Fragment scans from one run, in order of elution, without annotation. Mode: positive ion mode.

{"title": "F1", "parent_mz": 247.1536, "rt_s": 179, "mass": [188.0764, 170.0638, 146.0656, 144.0834, 143.0747, 136.0654, 118.0677, 91.0598, 60.0816, 56.0524], "i": [489, 204, 1000, 282, 93, 181, 284, 62, 414, 93]}

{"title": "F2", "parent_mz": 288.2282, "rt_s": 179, "mass": [146.0656, 144.1053, 127.1145, 85.0303, 67.0541, 60.0849, 57.0691], "i": [87, 35, 35, 1000, 35, 52, 52]}

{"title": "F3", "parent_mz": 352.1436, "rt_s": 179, "mass": [352.1440, 334.1332, 169.0810, 140.0748, 98.8853, 88.0410, 85.0341, 82.9233, 79.9118, 60.0827], "i": [1000, 1000, 1000, 1000, 500, 500, 1000, 500, 500, 500]}

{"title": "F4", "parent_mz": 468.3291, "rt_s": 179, "mass": [468.3253, 450.3176, 327.3069, 285.2517, 258.1182, 184.0794, 104.1094, 86.0975], "i": [290, 88, 31, 42, 40, 1000, 778, 62]}

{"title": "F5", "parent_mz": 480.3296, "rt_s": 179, "mass": [468.3253, 339.3038, 308.3057, 184.0794, 155.0155, 104.1080, 62.0607, 44.0505], "i": [86, 1000, 91, 188, 61, 75, 128, 693]}

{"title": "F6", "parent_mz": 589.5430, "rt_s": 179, "mass": [589.5411, 480.3202, 419.2629, 339.2960, 308.3057, 216.0724, 173.0236, 111.0943, 95.0863, 62.0629], "i": [310, 85, 85, 1000, 169, 85, 85, 42, 42, 85]}

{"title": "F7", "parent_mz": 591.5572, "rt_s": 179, "mass": [591.5629, 589.5173, 233.9349, 184.0736, 158.8411, 145.1667, 109.1021, 95.0904, 81.0616, 79.9545], "i": [1000, 207, 103, 310, 103, 103, 103, 103, 103, 103]}

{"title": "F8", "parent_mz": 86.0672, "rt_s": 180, "mass": [86.0637, 58.0726, 52.0291, 51.0243, 49.0176, 44.9806, 44.0141, 43.0415, 41.9732, 40.9281], "i": [1000, 1000, 428, 428, 428, 428, 428, 500, 428, 428]}

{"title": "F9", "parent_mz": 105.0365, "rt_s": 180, "mass": [105.0378, 98.9818, 94.0395, 77.0410, 58.0661, 53.0406, 51.0243, 44.9552, 44.0701, 43.0166], "i": [171, 171, 171, 1000, 171, 171, 514, 147, 147, 171]}

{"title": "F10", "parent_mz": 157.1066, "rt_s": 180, "mass": [130.0756, 82.0732, 81.0718, 74.9339, 71.9556, 70.0643, 55.0573, 50.9190, 45.0561, 41.0406], "i": [113, 113, 56, 1000, 56, 56, 56, 56, 56, 56]}

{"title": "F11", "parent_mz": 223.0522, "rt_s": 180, "mass": [207.0360, 149.0274, 120.0859, 98.9804, 78.0186, 74.9351, 71.9448, 67.9860, 65.9642, 62.9953], "i": [500, 1000, 500, 500, 250, 250, 250, 250, 250, 250]}

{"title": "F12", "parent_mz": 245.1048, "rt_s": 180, "mass": [156.0532, 142.0361, 116.0757, 114.0406, 113.0388, 110.0687, 102.0377, 85.0147, 70.0678, 52.0757], "i": [248, 248, 372, 248, 620, 372, 853, 1000, 372, 124]}

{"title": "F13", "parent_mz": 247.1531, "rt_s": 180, "mass": [188.0764, 170.0693, 146.0673, 144.0800, 136.0687, 118.0662, 117.0741, 102.0434, 91.0558, 60.0806], "i": [443, 150, 1000, 150, 150, 235, 75, 75, 75, 673]}

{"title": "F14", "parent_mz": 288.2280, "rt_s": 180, "mass": [229.1491, 146.0673, 144.1172, 85.0303, 60.0849, 57.0692], "i": [72, 48, 48, 1000, 48, 72]}

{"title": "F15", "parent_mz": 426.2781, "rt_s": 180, "mass": [285.2565, 185.0187, 131.8560, 128.8427, 95.0905, 85.0316, 81.9676, 62.0618, 53.0047, 44.0486], "i": [1000, 203, 102, 102, 102, 203, 203, 102, 102, 305]}

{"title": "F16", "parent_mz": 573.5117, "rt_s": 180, "mass": [573.5048, 285.2565, 263.2440, 121.0998, 111.1225, 109.1095, 95.0905, 81.0743, 71.0204, 67.0564], "i": [1000, 121, 121, 61, 121, 121, 61, 61, 61, 61]}

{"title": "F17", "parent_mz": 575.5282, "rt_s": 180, "mass": [575.5225, 573.5115, 265.2636, 237.2287, 121.1044, 97.1046, 95.0863, 83.0873, 81.0756, 69.0715], "i": [1000, 43, 57, 67, 27, 34, 58, 32, 27, 35]}

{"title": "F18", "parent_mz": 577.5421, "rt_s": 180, "mass": [577.5370, 575.5327, 267.2817, 265.2636, 109.1051, 97.1018, 95.0905, 83.0873, 71.0903, 69.0703], "i": [1000, 300, 40, 50, 58, 50, 50, 50, 30, 30]}

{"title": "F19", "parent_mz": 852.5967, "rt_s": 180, "mass": [577.5405, 575.5225], "i": [322, 1000]}

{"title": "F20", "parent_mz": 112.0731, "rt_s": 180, "mass": [107.0451, 95.0288, 83.0578, 69.0481, 67.0346, 46.9153, 46.0149, 44.0328, 42.0396, 40.0206], "i": [333, 667, 667, 1000, 333, 286, 286, 286, 333, 286]}

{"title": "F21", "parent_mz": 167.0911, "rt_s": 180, "mass": [150.0585, 149.0720, 122.0621, 110.0687, 94.0668, 93.0595, 82.0720, 80.0500, 67.0553, 54.0452], "i": [163, 217, 398, 1000, 545, 217, 271, 163, 217, 109]}

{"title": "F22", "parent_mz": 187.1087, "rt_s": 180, "mass": [112.0741, 111.0692, 110.0687, 88.0251, 86.0949, 84.0830, 83.0629, 82.0720, 58.0715, 44.0514], "i": [1000, 333, 418, 94, 141, 141, 235, 482, 94, 94]}

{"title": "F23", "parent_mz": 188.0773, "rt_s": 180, "mass": [146.0639, 144.0851, 143.0781, 118.0677, 117.0681, 113.0747, 112.0726, 72.0784, 71.0986, 47.0213], "i": [750, 500, 750, 1000, 750, 750, 750, 250, 250, 250]}

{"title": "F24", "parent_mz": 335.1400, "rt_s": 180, "mass": [290.9505, 258.2628, 227.2341, 162.0847, 146.0707, 144.0699, 105.8532, 104.0578, 84.0469, 61.0123], "i": [333, 333, 333, 333, 667, 1000, 333, 1000, 333, 667]}

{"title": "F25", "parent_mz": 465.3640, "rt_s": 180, "mass": [430.0944, 233.0266, 197.2184, 196.8909, 184.0851, 136.0638, 86.0493, 58.9875, 51.0765, 45.9434], "i": [400, 200, 200, 200, 1000, 600, 200, 200, 200, 200]}

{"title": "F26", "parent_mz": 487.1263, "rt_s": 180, "mass": [339.0580, 311.0782, 216.9762, 184.0813, 155.0313, 151.0570, 124.9216, 99.1189, 67.9513, 48.0113], "i": [1000, 1000, 500, 500, 500, 1000, 500, 500, 500, 500]}

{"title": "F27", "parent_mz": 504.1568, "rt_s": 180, "mass": [404.9898, 339.0709, 185.0436, 155.0418, 151.0535, 99.0517, 84.9888, 80.0563, 66.0795, 44.0496], "i": [500, 1000, 500, 250, 250, 250, 250, 250, 250, 250]}

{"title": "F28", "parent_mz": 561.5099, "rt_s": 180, "mass": [561.5126, 298.0385, 231.8995, 221.8034, 217.0217, 209.1444, 202.9174, 136.0376, 97.1032, 65.9653], "i": [1000, 129, 129, 129, 129, 129, 129, 129, 259, 129]}

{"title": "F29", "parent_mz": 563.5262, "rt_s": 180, "mass": [563.5192, 561.5126, 237.2244, 109.1080, 97.1088, 94.9932, 83.0873, 81.0718, 71.0891, 69.0715], "i": [1000, 200, 200, 100, 100, 100, 100, 200, 200, 200]}

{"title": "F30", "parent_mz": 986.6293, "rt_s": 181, "mass": [986.6192, 818.6813, 563.5192, 397.8127, 358.9970, 358.1268, 303.7502, 184.0756, 91.9888, 72.8992], "i": [1000, 667, 1000, 333, 333, 333, 333, 667, 333, 333]}

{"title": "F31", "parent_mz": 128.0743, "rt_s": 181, "mass": [100.0783, 93.9605, 79.8691, 70.0679, 69.0330, 68.0521, 59.0631, 55.0563, 43.0342, 41.0415], "i": [333, 333, 333, 1000, 333, 333, 333, 333, 667, 333]}

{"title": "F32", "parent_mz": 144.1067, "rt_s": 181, "mass": [98.0612, 81.0705, 72.0808, 70.0667, 68.0521, 57.0342, 55.0563, 53.0396, 45.0344, 43.0212], "i": [385, 385, 771, 771, 193, 193, 963, 385, 1000, 193]}

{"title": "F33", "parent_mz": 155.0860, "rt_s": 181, "mass": [128.0703, 109.0787, 100.0769, 82.0656, 70.0679, 67.0300, 55.0552, 43.0314, 41.0280, 40.0215], "i": [213, 1000, 719, 710, 647, 466, 35, 35, 35, 70]}

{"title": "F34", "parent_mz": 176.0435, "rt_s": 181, "mass": [112.0281, 105.0033, 86.9919, 86.0090, 84.0444, 74.9327, 70.0655, 58.9984, 57.9891, 44.0496], "i": [225, 168, 168, 595, 1000, 168, 168, 430, 112, 168]}

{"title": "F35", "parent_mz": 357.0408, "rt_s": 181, "mass": [315.0445, 273.0196, 255.9869, 208.0221, 190.0030, 164.0157, 147.1138, 130.0820, 78.0782, 58.9984], "i": [1000, 667, 333, 333, 667, 667, 333, 333, 333, 333]}

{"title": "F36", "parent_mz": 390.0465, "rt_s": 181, "mass": [373.0234, 349.0234, 331.0042, 223.9940, 205.9859, 187.9706, 136.0655], "i": [372, 49, 1000, 74, 499, 49, 123]}

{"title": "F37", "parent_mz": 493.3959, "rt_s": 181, "mass": [331.0170, 205.9819, 184.0776], "i": [106, 79, 1000]}

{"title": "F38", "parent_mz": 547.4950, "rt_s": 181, "mass": [547.4882, 237.2310, 184.0795, 123.1218, 121.1014, 109.1051, 97.1005, 95.0878, 83.0847, 69.0692], "i": [1000, 72, 96, 72, 120, 120, 96, 120, 72, 72]}

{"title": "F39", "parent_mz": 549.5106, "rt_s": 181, "mass": [549.5091, 547.4915, 239.2506, 237.2289, 123.1203, 109.1037, 97.1019, 95.0864, 83.0873, 81.0705], "i": [1000, 49, 53, 80, 45, 52, 53, 96, 66, 41]}

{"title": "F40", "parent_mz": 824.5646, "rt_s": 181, "mass": [824.5712, 639.5535, 625.5391, 623.5302, 547.5013, 268.2316, 178.9973, 178.7849, 159.9235, 67.0093], "i": [188, 188, 251, 125, 1000, 63, 63, 63, 63, 63]}

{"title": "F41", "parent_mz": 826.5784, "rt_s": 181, "mass": [826.5781, 739.4999, 659.2902, 651.5475, 641.5596, 639.5749, 549.5091, 547.4980], "i": [63, 63, 42, 42, 42, 42, 1000, 63]}

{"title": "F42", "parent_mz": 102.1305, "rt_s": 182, "mass": [102.1329, 74.0969, 72.0820, 67.0576, 58.0694, 55.9588, 46.0349, 43.0563, 42.0388, 41.0424], "i": [667, 333, 333, 333, 1000, 333, 333, 1000, 667, 1000]}

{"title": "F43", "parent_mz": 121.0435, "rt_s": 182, "mass": [93.0514, 81.0490, 78.9886, 66.0350, 65.0372, 46.9963, 45.9577, 43.0544, 41.9914, 41.0397], "i": [500, 500, 250, 250, 250, 214, 214, 1000, 214, 500]}

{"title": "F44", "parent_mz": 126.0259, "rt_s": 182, "mass": [109.0406, 82.0529, 81.0452, 54.0370, 46.0292, 44.0496, 43.0415, 41.9704, 41.0055, 40.0571], "i": [289, 289, 1000, 144, 124, 289, 124, 124, 144, 124]}

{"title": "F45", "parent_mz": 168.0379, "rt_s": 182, "mass": [150.0603, 126.0252, 123.0642, 122.0622, 108.0157, 106.0659, 94.0655, 67.0565, 45.0316, 44.0505], "i": [999, 200, 200, 577, 150, 200, 1000, 536, 150, 150]}

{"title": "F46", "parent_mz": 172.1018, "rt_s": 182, "mass": [150.0586, 145.0839, 128.0559, 67.8853, 67.0507, 57.0692, 56.9408, 44.0123, 41.0406, 40.0304], "i": [1000, 667, 667, 333, 667, 333, 333, 333, 333, 333]}

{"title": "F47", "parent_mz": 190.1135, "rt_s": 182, "mass": [145.0771, 144.1105, 132.0465, 118.0693, 86.0611, 72.0808, 56.0503, 55.0563, 45.0335], "i": [46, 31, 31, 31, 31, 1000, 31, 90, 61]}

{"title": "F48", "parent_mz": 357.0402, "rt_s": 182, "mass": [239.0332, 224.1076, 153.0569, 152.0553, 149.0995, 145.0822, 87.9013, 84.0856, 72.0796, 63.0042], "i": [667, 333, 333, 333, 333, 333, 333, 333, 1000, 333]}

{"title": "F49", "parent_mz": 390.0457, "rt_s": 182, "mass": [151.0829, 145.0077, 137.1151, 136.0672, 131.0375, 129.0518, 96.9330, 93.0256, 69.0166, 59.0599], "i": [139, 139, 139, 1000, 139, 139, 139, 139, 139, 278]}

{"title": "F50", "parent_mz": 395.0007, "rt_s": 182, "mass": [240.1318, 238.0023, 218.1641, 205.9819, 176.9986, 150.1326, 136.0655, 127.9685, 72.0832, 59.0599], "i": [500, 500, 500, 500, 500, 500, 1000, 500, 500, 1000]}

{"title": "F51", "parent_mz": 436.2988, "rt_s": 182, "mass": [401.8230, 393.9346, 374.2676, 315.3239, 227.0924, 215.0347, 168.0357, 167.0425, 149.0206, 120.0828], "i": [1000, 1000, 1000, 1000, 1000, 1000, 1000, 1000, 1000, 1000]}

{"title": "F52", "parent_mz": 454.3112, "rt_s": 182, "mass": [436.2928, 393.2627, 313.2859, 282.2903, 239.2527, 155.0191, 104.1109, 62.0607, 44.0496], "i": [33, 44, 1000, 86, 33, 33, 33, 114, 558]}

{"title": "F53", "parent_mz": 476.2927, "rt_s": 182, "mass": [433.2423, 415.2500, 313.2809, 181.9956, 154.1560, 133.0870, 113.0613, 107.9383, 89.0633, 60.0534], "i": [948, 223, 1000, 56, 56, 56, 56, 56, 111, 56]}

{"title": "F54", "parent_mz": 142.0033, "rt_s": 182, "mass": [123.9936, 113.9433, 100.9745, 96.0647, 93.0677, 81.9473, 62.0076, 56.9631, 45.0646, 44.0506], "i": [135, 135, 135, 135, 135, 135, 1000, 135, 135, 406]}

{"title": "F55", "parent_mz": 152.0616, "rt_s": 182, "mass": [135.0348, 110.0453, 107.0525, 92.1063, 82.0377, 81.0390, 80.0288, 79.0561, 77.0398, 43.0323], "i": [1000, 274, 410, 137, 137, 137, 137, 137, 137, 274]}

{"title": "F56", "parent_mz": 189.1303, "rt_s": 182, "mass": [128.0513, 120.0460, 119.0748, 118.0740, 117.0561, 116.0516, 106.9682, 70.0327, 62.9775, 55.0542], "i": [500, 500, 1000, 500, 500, 500, 500, 500, 500, 1000]}

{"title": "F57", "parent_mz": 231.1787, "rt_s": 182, "mass": [86.0977, 72.0833, 69.0692, 56.0483, 55.0542, 44.0506], "i": [1000, 617, 58, 58, 117, 117]}

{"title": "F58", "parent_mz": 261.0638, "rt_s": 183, "mass": [158.0365, 140.0168, 136.0591, 116.1319, 102.9613, 99.9757, 98.9777, 76.0206, 67.9537, 56.9642], "i": [310, 310, 207, 103, 103, 103, 1000, 103, 103, 207]}

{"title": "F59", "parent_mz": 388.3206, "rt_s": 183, "mass": [256.9752, 148.0649, 129.0551, 111.0456, 101.0663, 89.0620, 85.0317, 83.0528, 57.0714, 45.0335], "i": [382, 191, 1000, 382, 286, 191, 934, 191, 286, 95]}

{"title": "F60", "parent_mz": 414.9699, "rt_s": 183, "mass": [388.3178, 374.0070, 256.9752, 233.0333, 226.0919, 199.1873, 185.1356, 136.0640, 86.1003, 85.0317], "i": [400, 400, 1000, 400, 200, 200, 200, 600, 200, 200]}

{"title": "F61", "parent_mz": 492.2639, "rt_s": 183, "mass": [432.8771, 375.1494, 316.0433, 294.0683, 288.1458, 287.1471, 286.8733, 217.7784, 185.0801, 184.0854], "i": [333, 333, 333, 286, 333, 333, 286, 333, 667, 1000]}

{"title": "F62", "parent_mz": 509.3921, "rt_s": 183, "mass": [449.1024, 325.3474, 323.9269, 317.1461, 316.2232, 311.7606, 310.7218, 184.0777, 175.0652, 86.0990], "i": [45, 38, 38, 38, 38, 38, 38, 1000, 45, 45]}

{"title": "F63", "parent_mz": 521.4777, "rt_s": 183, "mass": [521.4849, 109.1067, 95.0920, 83.0874, 81.0731, 79.0549, 71.0857, 69.0762, 67.9525, 57.0692], "i": [1000, 157, 157, 157, 157, 79, 157, 79, 79, 157]}

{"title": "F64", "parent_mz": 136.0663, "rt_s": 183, "mass": [136.0656, 119.0395, 109.0583, 94.0410, 92.0267, 67.0289, 65.0135], "i": [395, 1000, 34, 72, 189, 49, 63]}

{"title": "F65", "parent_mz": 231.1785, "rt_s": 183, "mass": [98.9735, 86.0977, 74.9328, 72.0821, 69.0739, 55.0553, 44.0515], "i": [82, 539, 62, 1000, 62, 62, 41]}

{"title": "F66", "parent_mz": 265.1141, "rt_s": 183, "mass": [223.9879, 178.0773, 177.0717, 148.0649, 136.0656, 82.0301], "i": [37, 97, 43, 87, 1000, 150]}

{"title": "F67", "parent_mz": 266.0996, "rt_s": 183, "mass": [150.0587, 137.0675, 136.0656, 119.0395, 100.0404, 82.0288], "i": [343, 141, 1000, 38, 47, 47]}

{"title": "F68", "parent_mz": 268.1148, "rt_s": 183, "mass": [136.0673], "i": [1000]}

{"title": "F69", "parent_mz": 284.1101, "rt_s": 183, "mass": [148.0649, 136.0656], "i": [37, 1000]}

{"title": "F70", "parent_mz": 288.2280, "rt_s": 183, "mass": [288.2293, 229.1472, 136.0656, 127.1163, 85.0317, 60.0817], "i": [44, 32, 75, 39, 1000, 57]}

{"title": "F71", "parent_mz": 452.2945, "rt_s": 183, "mass": [311.2745, 288.2269, 153.1353, 127.1115, 123.1188, 108.9511, 89.0607, 85.0304, 62.0641, 44.0506], "i": [1000, 107, 71, 71, 71, 71, 71, 255, 107, 388]}

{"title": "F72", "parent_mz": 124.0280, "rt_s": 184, "mass": [101.0169, 82.9977, 81.0605, 80.0489, 79.0386, 78.0311, 67.0059, 43.0370, 42.0352, 41.9122], "i": [50, 99, 99, 99, 50, 50, 50, 50, 1000, 99]}

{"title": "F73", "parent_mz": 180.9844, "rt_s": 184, "mass": [98.9777, 71.9545, 54.9865], "i": [1000, 44, 64]}

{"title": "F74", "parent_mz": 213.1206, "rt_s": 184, "mass": [197.1003, 196.0973, 116.9816, 98.9763, 71.9521], "i": [173, 77, 51, 1000, 77]}

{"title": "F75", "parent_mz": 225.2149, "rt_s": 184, "mass": [111.0056, 105.0351, 101.9513, 101.0141, 98.0961, 96.0813, 82.9990, 77.0460, 70.0680, 56.9621], "i": [800, 400, 800, 600, 400, 800, 1000, 200, 600, 200]}

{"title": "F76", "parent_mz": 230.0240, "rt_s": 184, "mass": [124.0093, 123.0565, 111.0027, 101.9541, 101.0169, 98.9805, 97.0009, 96.0702, 84.0831, 43.0563], "i": [1000, 250, 500, 250, 250, 250, 500, 250, 500, 250]}

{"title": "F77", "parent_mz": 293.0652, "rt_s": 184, "mass": [201.0183, 159.0008, 152.9892, 151.0572, 136.0690, 126.9753, 124.9957, 110.9760, 98.9763, 84.9384], "i": [500, 250, 500, 250, 500, 250, 250, 250, 1000, 250]}

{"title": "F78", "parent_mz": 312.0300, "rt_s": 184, "mass": [268.0362, 230.0267, 186.0316, 180.0954, 138.0317, 136.0657, 124.0077, 98.9777, 97.9931, 71.0715], "i": [149, 224, 797, 149, 149, 482, 1000, 149, 224, 75]}

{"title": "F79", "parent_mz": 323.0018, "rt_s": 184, "mass": [305.1974, 259.0091, 240.9974, 237.9721, 176.9670, 124.0156, 104.9933, 98.9750, 96.8847, 73.0782], "i": [233, 233, 1000, 233, 117, 117, 233, 861, 117, 233]}

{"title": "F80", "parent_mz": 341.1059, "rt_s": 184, "mass": [256.9730, 228.0975, 214.9628, 196.9464, 192.0485, 98.9819, 91.0572, 70.0374, 57.0544, 46.0655], "i": [1000, 500, 500, 500, 500, 500, 250, 250, 250, 250]}

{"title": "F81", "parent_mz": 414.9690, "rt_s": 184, "mass": [281.1678, 280.1083, 277.1010, 256.9707, 136.0640, 98.9805, 86.0964, 70.0656, 64.9455, 58.0170], "i": [142, 284, 142, 1000, 142, 142, 142, 142, 284, 142]}

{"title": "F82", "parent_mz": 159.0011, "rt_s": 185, "mass": [98.9777, 98.0724, 76.9338, 71.9533, 54.9917, 49.9887, 46.8990, 45.9654, 42.0397, 41.9304], "i": [1000, 250, 750, 250, 250, 214, 214, 214, 214, 214]}

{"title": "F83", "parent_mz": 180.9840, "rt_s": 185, "mass": [98.9777, 71.9521, 54.9854], "i": [1000, 37, 81]}

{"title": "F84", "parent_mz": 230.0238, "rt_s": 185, "mass": [167.0917, 154.9406, 124.0109, 106.9653, 97.9973, 96.9968, 84.0819, 79.9823, 69.0716, 56.9684], "i": [160, 160, 1000, 319, 160, 319, 160, 160, 160, 160]}

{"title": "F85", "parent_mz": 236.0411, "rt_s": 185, "mass": [177.1428, 136.0706, 135.0871, 113.0539, 100.0924, 97.0023, 94.0410, 62.9797, 57.0692, 41.0415], "i": [1000, 500, 500, 500, 500, 500, 500, 500, 1000, 500]}

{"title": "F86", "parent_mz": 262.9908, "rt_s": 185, "mass": [245.0966, 233.0956, 232.0839, 178.0361, 104.9948, 104.0551, 101.9385, 98.9708, 97.0701, 78.9187], "i": [750, 500, 1000, 500, 750, 250, 250, 250, 250, 250]}

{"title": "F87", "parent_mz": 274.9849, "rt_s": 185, "mass": [192.9142, 190.0148, 179.0840, 169.8919, 166.0234, 161.9919, 160.1192, 143.0464, 128.0084, 98.9735], "i": [1000, 500, 500, 500, 500, 1000, 500, 500, 500, 1000]}

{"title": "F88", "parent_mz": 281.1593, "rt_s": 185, "mass": [217.0842, 198.9870, 152.0728, 151.0296, 150.0278, 149.0224, 136.0673, 134.0649, 108.0830, 57.0692], "i": [288, 288, 719, 719, 575, 288, 1000, 288, 288, 144]}

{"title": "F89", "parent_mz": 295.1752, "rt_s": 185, "mass": [223.0886, 172.8021, 137.0691, 136.0821, 119.0549, 98.9735, 97.9792, 91.0519, 59.0502, 57.0703], "i": [500, 500, 250, 1000, 500, 500, 250, 250, 250, 250]}

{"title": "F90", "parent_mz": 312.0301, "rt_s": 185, "mass": [186.0297, 180.0935, 166.0813, 152.0641, 138.9728, 138.0251, 136.0657, 124.0109, 101.0649, 98.9791], "i": [716, 77, 77, 77, 77, 77, 191, 1000, 77, 77]}

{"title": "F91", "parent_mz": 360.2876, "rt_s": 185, "mass": [360.2849, 214.9587, 186.0316, 145.0536, 85.0304, 81.0757, 69.0681, 62.0884, 60.0872, 48.0738], "i": [485, 291, 194, 194, 1000, 194, 97, 97, 97, 97]}

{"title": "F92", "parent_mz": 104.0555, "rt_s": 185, "mass": [61.0124, 60.0829, 59.0708, 58.0706, 54.0567, 48.0621, 46.9010, 45.0383, 44.0497, 42.9227], "i": [299, 1000, 149, 149, 128, 128, 128, 149, 149, 128]}

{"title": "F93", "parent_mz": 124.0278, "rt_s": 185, "mass": [83.0004, 42.0343], "i": [47, 1000]}

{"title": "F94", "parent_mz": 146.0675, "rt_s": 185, "mass": [119.0703, 118.0664, 87.0484, 80.0779, 72.0833, 61.0135, 58.0684, 56.0536, 44.0152, 43.0176], "i": [400, 400, 600, 200, 200, 1000, 200, 200, 400, 400]}

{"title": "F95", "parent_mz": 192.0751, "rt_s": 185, "mass": [144.0719, 133.0353, 104.0566, 102.0564, 98.0628, 74.0256, 68.0511, 61.0113, 56.0515, 43.0186], "i": [132, 270, 541, 137, 719, 157, 109, 825, 1000, 176]}

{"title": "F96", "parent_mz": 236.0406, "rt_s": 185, "mass": [144.0753, 133.0337, 104.0566, 98.0628, 74.9316, 68.0557, 61.0113, 57.0703, 56.0504, 43.0176], "i": [313, 418, 418, 418, 104, 104, 1000, 104, 669, 104]}

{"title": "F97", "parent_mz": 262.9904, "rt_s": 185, "mass": [235.0955, 232.0863, 147.0851, 127.0610, 116.0351, 115.0260, 104.9934, 86.0991, 78.9862, 57.0194], "i": [500, 1000, 500, 250, 250, 250, 1000, 250, 250, 250]}

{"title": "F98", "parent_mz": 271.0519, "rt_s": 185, "mass": [263.1033, 186.0356, 142.0230, 141.0115, 138.0302, 124.0094, 98.9806, 97.9946, 97.0010, 82.9837], "i": [96, 160, 64, 64, 64, 1000, 64, 128, 64, 64]}

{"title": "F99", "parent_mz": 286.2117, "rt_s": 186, "mass": [144.1057, 137.0709, 136.0674, 124.0141, 98.9764, 97.9946, 85.0292, 79.0550, 60.0861, 56.9653], "i": [109, 109, 164, 358, 55, 55, 1000, 55, 55, 55]}

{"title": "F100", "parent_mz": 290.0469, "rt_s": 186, "mass": [186.0279, 149.1015, 138.0219, 133.0661, 124.0094, 113.0465, 111.0442, 99.0519, 80.9505, 57.0332], "i": [502, 167, 167, 167, 1000, 167, 167, 167, 167, 167]}

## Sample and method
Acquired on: ABI Sciex 6600 TripleTOF
This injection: run type: pooled QC; chromatography: Reversed phase; ACQUITY UPLC BEH Amide (100 x 2.1mm,1.7um); sample source: MCF-7 cell; material: Breast cancer cells; treatment: quality control
Dataset: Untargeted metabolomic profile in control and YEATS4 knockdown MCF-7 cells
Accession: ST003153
